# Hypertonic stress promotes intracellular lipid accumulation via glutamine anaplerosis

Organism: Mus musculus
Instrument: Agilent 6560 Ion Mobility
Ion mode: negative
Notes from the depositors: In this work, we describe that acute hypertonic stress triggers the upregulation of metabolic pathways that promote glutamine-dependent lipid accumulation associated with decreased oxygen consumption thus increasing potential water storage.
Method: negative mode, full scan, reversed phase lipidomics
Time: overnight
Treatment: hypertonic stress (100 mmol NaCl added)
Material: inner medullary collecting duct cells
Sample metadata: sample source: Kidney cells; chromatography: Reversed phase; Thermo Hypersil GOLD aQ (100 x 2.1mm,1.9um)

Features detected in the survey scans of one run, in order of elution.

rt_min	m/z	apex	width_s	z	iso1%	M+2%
20.50	244.9858	1.3e4	7	-	-	-
20.51	483.0182	1.8e4	415	-	-	-
20.51	292.9987	1.3e4	78	-	-	-
20.53	295.0029	1.4e4	15	-	-	-
20.55	337.0074	1.4e4	23	-	-	-
20.58	178.9942	8.8e3	50	-	-	-
20.60	1177.0784	7.5e3	31	-	-	-
20.63	517.0204	1.5e4	450	-	-	-
20.63	266.9993	1.2e4	30	-	-	-
20.63	166.9938	8.6e3	154	-	-	-
20.66	273.0093	1.4e4	26	-	-	-
20.66	305.0202	1.3e4	56	-	-	-
20.66	264.9966	1.2e4	6	-	-	-
20.68	993.0631	1.1e4	429	-	-	-
20.68	234.9996	1.0e4	280	-	-	-
20.68	313.2379	8.3e3	164	-	-	-
20.68	206.9882	8.1e3	11	-	-	-
20.73	345.1562	8.0e3	9	-	-	-
20.75	127.0399	9.3e3	64	-	-	-
20.75	1153.0758	8.4e3	147	-	-	-
20.78	170.9876	9.4e3	159	-	-	-
20.78	299.1495	8.8e3	106	-	-	-
20.78	178.9943	7.8e3	5	-	-	-
20.78	162.9971	7.5e3	14	-	-	-
20.80	239.0111	7.7e3	39	-	-	-
20.81	221.0038	7.5e3	10	-	-	-
20.83	353.0079	1.7e4	313	-	-	-
20.83	335.0055	1.6e4	127	-	-	-
20.83	244.9955	1.3e4	35	-	-	-
20.85	327.0017	1.5e4	369	-	-	-
20.86	451.0164	1.6e4	127	-	-	-
20.86	337.0060	1.6e4	16	-	-	-
20.86	369.0336	1.1e4	22	-	-	-
20.90	295.0003	1.4e4	34	-	-	-
20.90	273.0153	1.3e4	13	-	-	-
20.90	272.9962	1.2e4	13	-	-	-
20.91	415.0147	1.8e4	444	-	-	-
20.91	325.1849	1.6e4	450	-	-	-
20.93	231.0039	1.2e4	60	-	-	-
20.95	449.0158	1.5e4	117	-	-	-
20.95	369.0074	1.5e4	6	-	-	-
20.95	241.0073	1.4e4	77	-	-	-
20.98	345.0080	1.4e4	109	-	-	-
21.01	453.0151	1.6e4	448	-	-	-
21.01	369.0337	1.2e4	11	-	-	-
21.01	178.9940	9.0e3	8	-	-	-
21.03	162.9826	1.2e4	314	-	-	-
21.06	339.0067	2.0e4	445	-	-	-
21.06	387.0145	1.8e4	366	-	-	-
21.06	311.0050	1.1e4	48	-	-	-
21.09	999.0628	1.1e4	439	-	-	-
21.11	385.0108	1.6e4	444	-	-	-
21.11	242.9901	1.4e4	32	-	-	-
21.11	337.0273	1.2e4	17	-	-	-
21.13	649.0327	1.3e4	209	-	-	-
21.13	266.9986	1.2e4	9	-	-	-
21.13	1055.0696	1.0e4	394	-	-	-
21.14	271.0046	1.2e4	7	-	-	-
21.16	292.9988	1.2e4	28	-	-	-
21.16	210.9998	1.1e4	292	-	-	-
21.16	260.9978	9.3e3	22	-	-	-
21.18	1169.0787	7.9e3	127	-	-	-
21.18	1187.0804	7.5e3	127	-	-	-
21.18	1183.0796	7.4e3	29	-	-	-
21.19	264.9910	1.4e4	59	-	-	-
21.21	1175.0780	7.7e3	112	-	-	-
21.23	357.1896	7.8e3	48	-	-	-
21.24	289.0066	1.7e4	194	-	-	-
21.24	336.9993	1.4e4	17	-	-	-
21.26	276.9958	2.0e4	150	-	-	-
21.26	264.9955	1.3e4	12	-	-	-
21.26	1009.0651	1.0e4	424	-	-	-
21.26	178.9939	8.8e3	20	-	-	-
21.28	305.0045	1.3e4	6	-	-	-
21.29	283.0034	1.5e4	107	-	-	-
21.29	365.0088	1.5e4	11	-	-	-
21.29	214.9958	9.8e3	28	-	-	-
21.33	873.0525	1.2e4	398	-	-	-
21.33	154.9926	7.6e3	24	-	-	-
21.34	204.9909	1.9e4	267	-	-	-
21.34	1037.0666	9.5e3	393	-	-	-
21.36	531.0218	1.5e4	295	-	-	-
21.38	266.9977	1.2e4	6	-	-	-
21.38	271.0032	1.1e4	6	-	-	-
21.39	429.0158	1.5e4	152	-	-	-
21.39	263.0026	1.3e4	52	-	-	-
21.41	243.0046	1.0e4	12	-	-	-
21.43	260.9966	1.0e4	26	-	-	-
21.43	200.9994	8.0e3	29	-	-	-
21.43	116.9961	7.5e3	5	-	-	-
21.44	343.0055	1.4e4	103	-	-	-
21.44	295.0015	1.3e4	30	-	-	-
21.44	267.0055	1.3e4	55	-	-	-
21.44	221.0026	7.8e3	6	-	-	-
21.46	292.9955	1.2e4	13	-	-	-
21.49	477.0193	1.5e4	144	-	-	-
21.51	879.0540	1.3e4	446	-	-	-
21.53	307.0030	2.0e4	447	-	-	-
21.53	273.0094	1.5e4	54	-	-	-
21.53	253.0087	7.8e3	87	-	-	-
21.54	337.0026	1.4e4	6	-	-	-
21.54	1177.0774	8.0e3	118	-	-	-
21.58	397.0100	1.4e4	9	-	-	-
21.58	266.9982	1.0e4	10	-	-	-
21.58	1189.0790	7.7e3	67	-	-	-
21.59	479.0210	1.5e4	446	-	-	-
21.59	185.0814	1.0e4	311	-	-	-
21.61	491.0153	1.3e4	8	-	-	-
21.61	265.0087	1.0e4	59	-	-	-
21.63	242.9906	1.6e4	72	-	-	-
21.64	701.0378	1.4e4	454	-	-	-
21.64	241.0089	1.3e4	7	-	-	-
21.64	255.0076	1.0e4	7	-	-	-
21.66	381.0089	1.5e4	78	-	-	-
21.66	254.9876	1.5e4	22	-	-	-
21.68	271.0057	1.1e4	10	-	-	-
21.69	261.0004	1.1e4	25	-	-	-
21.69	257.1386	9.8e3	147	-	-	-
21.69	257.1751	9.4e3	200	-	-	-
21.69	214.9970	9.0e3	7	-	-	-
21.71	567.0253	1.5e4	448	-	-	-
21.73	298.9949	1.6e4	7	-	-	-
21.73	311.1689	1.4e4	394	-	-	-
21.73	299.0125	1.2e4	7	-	-	-
21.74	154.9928	7.9e3	29	-	-	-
21.76	853.0518	1.3e4	449	-	-	-
21.76	539.0247	1.3e4	86	-	-	-
21.81	299.0005	1.6e4	63	-	-	-
21.81	266.9978	1.3e4	9	-	-	-
21.81	292.9984	1.2e4	62	-	-	-
21.81	162.9978	7.4e3	22	-	-	-
21.82	250.9944	1.1e4	19	-	-	-
21.86	1201.0811	7.5e3	87	-	-	-
21.87	266.9878	1.2e4	55	-	-	-
21.87	187.0971	7.6e3	9	-	-	-
21.89	1171.0796	7.8e3	118	-	-	-
21.91	284.9990	1.5e4	12	-	-	-
21.91	212.9957	9.4e3	8	-	-	-
21.91	198.9986	7.7e3	12	-	-	-
21.92	369.0057	1.7e4	27	-	-	-
21.92	711.0389	1.4e4	504	-	-	-
21.92	218.9879	1.1e4	35	-	-	-
21.94	305.0050	1.4e4	24	-	-	-
21.94	231.0037	1.2e4	29	-	-	-
21.96	127.0399	8.4e3	86	-	-	-
21.96	201.0005	7.4e3	9	-	-	-
21.97	254.9927	1.6e4	10	-	-	-
21.99	397.0129	1.5e4	65	-	-	-
21.99	212.9983	1.0e4	15	-	-	-
21.99	251.0092	1.0e4	19	-	-	-
22.01	359.0026	1.9e4	440	-	-	-
22.01	295.0020	1.3e4	65	-	-	-
22.01	238.9949	8.4e3	23	-	-	-
22.01	239.0106	8.2e3	27	-	-	-
22.02	264.9908	1.4e4	25	-	-	-
22.02	349.0055	1.3e4	21	-	-	-
22.02	178.9944	8.3e3	80	-	-	-
22.04	265.0086	9.5e3	25	-	-	-
22.04	387.2016	9.2e3	70	-	-	-
22.06	285.0004	1.5e4	225	-	-	-
22.06	421.0127	1.4e4	66	-	-	-
22.06	305.0202	1.1e4	15	-	-	-
22.07	357.1897	9.0e3	49	-	-	-
22.09	403.0116	1.6e4	141	-	-	-
22.09	403.1965	7.6e3	9	-	-	-
22.12	369.0027	1.9e4	11	-	-	-
22.12	185.0276	1.1e4	328	-	-	-
22.14	251.0028	1.1e4	49	-	-	-
22.14	260.9971	1.0e4	11	-	-	-
22.14	243.1231	8.5e3	41	-	-	-
22.14	313.2378	8.1e3	20	-	-	-
22.16	241.0072	1.5e4	95	-	-	-
22.19	266.9991	1.2e4	9	-	-	-
22.19	252.9907	1.0e4	28	-	-	-
22.19	255.0038	1.0e4	26	-	-	-
22.19	190.9937	8.2e3	9	-	-	-
22.21	304.9962	1.4e4	13	-	-	-
22.21	212.9972	1.1e4	40	-	-	-
22.21	111.0450	9.9e3	132	-	-	-
22.22	271.0033	1.1e4	40	-	-	-
22.22	299.1493	8.3e3	49	-	-	-
22.22	489.2712	7.8e3	38	-	-	-
22.24	369.0066	1.7e4	27	-	-	-
22.24	519.0230	1.6e4	60	-	-	-
22.24	1167.0782	7.9e3	99	-	-	-
22.26	264.9962	1.3e4	28	-	-	-
22.26	266.9880	1.1e4	7	-	-	-
22.26	1195.0786	7.5e3	35	-	-	-
22.27	286.9988	1.9e4	68	-	-	-
22.27	401.0094	1.9e4	95	-	-	-
22.27	377.0088	1.5e4	449	-	-	-
22.27	230.9876	1.4e4	29	-	-	-
22.27	207.0047	9.3e3	47	-	-	-
22.29	267.0054	1.2e4	7	-	-	-
22.29	206.9998	8.4e3	30	-	-	-
22.31	254.9873	1.4e4	27	-	-	-
22.31	349.0074	1.3e4	42	-	-	-
22.31	216.9915	1.3e4	377	-	-	-
22.31	253.0084	7.9e3	28	-	-	-
22.32	337.0080	1.4e4	14	-	-	-
